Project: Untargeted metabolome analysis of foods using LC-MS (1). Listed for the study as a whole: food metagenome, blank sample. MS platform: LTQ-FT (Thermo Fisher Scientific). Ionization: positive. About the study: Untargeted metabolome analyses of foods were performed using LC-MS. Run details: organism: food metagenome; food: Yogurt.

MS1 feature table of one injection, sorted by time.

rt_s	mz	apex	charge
4391	255.557	2.3e4	-
4391	253.056	1.7e4	-
4391	253.127	9.2e3	-
4404	839.160	1.0e4	-
4414	543.278	5.3e3	-
4426	387.180	8.5e3	-
4428	750.201	6.9e3	-
4428	518.835	4.5e3	-
4433	266.232	5.8e3	-
4442	390.266	6.7e3	-
4442	404.282	5.1e3	-
4449	391.250	4.5e3	-
4456	304.299	1.4e4	-
4461	963.281	5.4e3	-
4468	614.738	8.1e3	-
4484	963.789	7.0e3	-
4484	563.831	4.6e3	-
4489	707.213	5.6e3	-
4492	750.201	7.3e3	-
4501	242.034	1.1e4	-
4511	723.198	4.9e3	-
4514	613.821	8.4e3	-
4514	392.282	8.3e3	-
4516	1124.112	5.3e3	-
4522	962.239	8.3e3	-
4525	804.414	8.9e3	-
4525	257.193	7.4e3	-
4525	959.669	5.5e3	-
4525	707.224	4.7e3	-
4528	967.423	6.6e3	-
4532	560.321	5.7e3	-
4535	1120.602	5.6e3	-
4538	747.077	4.9e3	-
4540	367.189	4.8e3	-
4546	612.644	5.8e3	-
4546	748.639	5.5e3	-
4551	614.737	7.3e3	-
4563	832.506	6.2e3	-
4563	347.261	5.1e3	-
4569	963.291	5.3e3	-
4571	449.149	6.0e3	-
4571	673.218	4.9e3	-
4571	327.216	4.5e3	-
4574	788.477	1.1e4	-
4574	427.290	4.5e3	-
4577	963.784	5.9e3	-
4577	361.278	5.8e3	-
4585	744.451	1.1e4	1
4585	963.535	6.8e3	-
4587	360.237	6.3e3	-
4593	700.427	1.1e4	-
4593	748.641	5.4e3	-
4602	959.684	5.4e3	-
4604	876.525	1.0e4	1
4607	876.536	1.1e4	1
4607	245.211	4.8e3	-
4609	656.399	8.3e3	-
4609	562.950	7.5e3	-
4611	843.093	7.0e3	-
4611	612.645	5.1e3	-
4614	561.195	5.7e3	-
4614	1120.621	5.1e3	-
4617	832.502	2.0e4	1
4617	560.323	5.9e3	-
4620	394.298	8.6e3	-
4620	612.376	5.7e3	-
4622	360.278	8.4e3	-
4622	964.818	7.8e3	-
4622	804.414	6.8e3	-
4622	300.289	6.7e3	-
4627	788.478	3.4e4	1
4627	771.449	5.3e3	-
4630	255.195	6.4e3	-
4635	614.737	7.2e3	-
4638	369.224	7.9e3	-
4640	744.451	4.4e4	1
4640	727.426	9.3e3	-
4640	1120.597	5.4e3	-
4640	1127.622	4.8e3	-
4643	675.751	5.9e3	-
4646	517.716	6.5e3	-
4646	612.644	5.5e3	-
4646	1124.098	4.9e3	-
4649	748.639	4.5e3	-
4652	700.425	4.3e4	1
4652	385.199	1.0e4	1
4652	843.093	7.1e3	-
4655	683.398	7.0e3	-
4658	357.245	1.0e4	-
4658	355.229	9.9e3	-
4658	562.070	6.9e3	-
4660	402.357	1.2e4	-
4663	378.284	1.1e4	-
4663	325.213	4.5e3	-
4666	656.400	3.5e4	1
4666	372.274	1.2e4	-
4666	673.223	4.6e3	-
4669	639.374	6.8e3	-
4672	390.266	6.7e3	-
4672	959.672	5.4e3	-
4675	364.269	3.2e4	1
4678	962.240	6.5e3	-
4678	409.280	4.9e3	-
4682	612.373	2.1e4	1
4682	315.252	7.6e3	-
4682	595.344	5.7e3	-
4682	444.367	4.6e3	-
4687	560.319	5.5e3	-
4687	387.218	5.1e3	-
4692	311.221	1.6e4	-
4692	295.226	7.6e3	-
4695	373.240	1.6e4	-
4695	568.346	1.2e4	-
4695	414.357	6.1e3	-
4700	964.829	7.3e3	-
4700	750.201	6.7e3	-
4703	563.832	5.6e3	-
4706	613.814	9.1e3	-
4709	524.321	5.6e3	-
4709	967.422	5.3e3	-
4712	673.211	4.8e3	-
4714	748.636	5.4e3	-
4716	962.236	7.4e3	-
4716	963.532	6.7e3	-
4716	460.359	4.5e3	-
4719	305.214	5.6e3	-
4724	1124.093	5.2e3	-
4724	675.747	4.8e3	-
4726	959.667	5.5e3	-
4729	562.070	6.8e3	-
4729	747.084	5.5e3	-
4729	1120.594	5.0e3	-
4732	315.253	5.6e3	-
4739	270.315	6.2e3	-
4744	502.294	6.0e3	-
4744	461.195	4.5e3	-
4752	478.292	1.2e4	-
4754	677.019	5.5e3	-
4754	383.259	5.4e3	-
4757	750.201	6.3e3	-
4763	747.076	4.8e3	-
4766	372.347	5.8e3	-
4769	964.821	6.5e3	-
4769	330.264	4.6e3	-
4772	343.266	4.5e4	1
4772	332.279	1.2e4	-
4776	967.425	6.9e3	-
4776	378.212	6.1e3	-
4776	673.223	5.5e3	-
4781	612.643	5.4e3	-
4781	748.637	5.1e3	-
4783	1124.110	5.0e3	-
4786	1120.608	5.4e3	-
4790	271.208	9.1e3	-
4795	747.086	4.9e3	-
4807	964.815	7.0e3	-
4807	677.019	4.8e3	-
4809	750.201	7.2e3	-
4812	332.331	7.1e3	-
4820	519.210	7.3e3	-
4820	1124.112	4.6e3	-
4825	561.193	5.3e3	-
4825	748.633	5.0e3	-
4830	748.639	4.8e3	-
4833	964.821	7.8e3	-
4847	516.971	5.7e3	-
4847	390.267	5.0e3	-
4850	1120.603	5.3e3	-
4861	962.238	6.7e3	-
4861	959.678	4.7e3	-
4869	346.258	2.0e4	-
4869	843.093	7.4e3	-
4883	358.367	1.3e4	1
4887	451.209	8.1e3	-
4887	519.210	5.7e3	-
4887	677.022	5.2e3	-
4889	561.191	4.5e3	-
4892	967.419	5.5e3	-
4899	431.244	6.1e3	-
4899	328.248	5.2e3	-
4899	424.281	5.0e3	-
4902	314.341	6.0e3	-
4904	517.715	6.9e3	-
4904	271.226	4.5e3	-
4917	329.232	5.0e3	-
4917	748.639	4.6e3	-
4919	374.363	2.8e4	1
4919	673.218	5.4e3	-
4925	227.200	7.1e3	-
4928	560.319	5.4e3	-
4928	293.211	5.0e3	-
4933	245.211	8.4e3	-
4936	278.247	7.0e3	-
4945	563.833	5.5e3	-
4951	747.086	6.3e3	-
4951	959.674	6.2e3	-
4954	326.378	2.6e4	1
4954	562.950	8.1e3	-
4965	675.747	4.6e3	-
4971	504.308	4.6e3	-
